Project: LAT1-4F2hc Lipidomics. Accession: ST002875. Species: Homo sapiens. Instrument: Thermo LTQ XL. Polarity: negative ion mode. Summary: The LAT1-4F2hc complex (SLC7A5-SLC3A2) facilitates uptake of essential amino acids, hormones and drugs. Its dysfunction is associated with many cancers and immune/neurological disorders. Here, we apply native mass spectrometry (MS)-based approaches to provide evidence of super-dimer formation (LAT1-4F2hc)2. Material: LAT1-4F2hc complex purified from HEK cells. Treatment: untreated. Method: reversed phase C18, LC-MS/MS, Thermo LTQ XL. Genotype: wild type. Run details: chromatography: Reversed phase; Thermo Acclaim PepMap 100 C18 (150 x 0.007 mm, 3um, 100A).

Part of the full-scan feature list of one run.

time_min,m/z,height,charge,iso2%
1.98,409.104,2.3e5,1,3
6.90,851.957,2.0e5,-,-
6.90,1042.515,1.3e5,-,-
6.90,840.487,1.1e5,-,-
6.90,1771.556,5.9e4,-,-
7.34,800.407,5.6e4,-,-
9.26,1433.382,8.8e4,1,66
9.26,1491.339,6.2e4,1,93
9.56,1256.434,6.1e4,1,76
9.71,1375.422,1.2e5,1,44
9.71,1373.424,8.0e4,1,-
9.86,531.291,7.6e4,-,-
10.02,1292.627,3.0e5,1,-
10.02,650.344,1.3e5,1,-
10.02,1291.629,7.0e4,-,-
10.02,1344.604,5.4e4,1,-
10.16,1226.562,1.6e5,1,27
10.16,1199.706,5.5e4,-,-
10.30,1200.554,2.2e7,1,-
10.30,1198.553,1.3e6,-,-
10.30,1197.557,6.6e5,-,-
10.30,1236.171,4.2e5,-,-
10.30,1160.725,2.1e5,-,-
10.30,1205.556,1.8e5,1,-
10.30,1235.074,1.7e5,1,-
10.30,1195.566,1.4e5,1,-
10.30,1243.566,1.2e5,-,-
10.30,1235.024,1.1e5,-,-
10.30,1243.519,9.4e4,-,-
10.30,1275.579,7.2e4,1,-
10.30,1196.609,6.5e4,-,-
10.30,1361.595,6.5e4,-,-
10.43,1323.551,3.3e5,1,34
10.43,1167.406,1.5e5,1,-
10.43,1159.773,1.5e5,1,-
10.43,1239.260,1.1e5,-,-
10.43,1167.450,1.0e5,1,-
10.43,1196.466,8.7e4,-,-
10.57,1165.539,3.7e5,-,-
10.57,1236.118,3.0e5,1,-
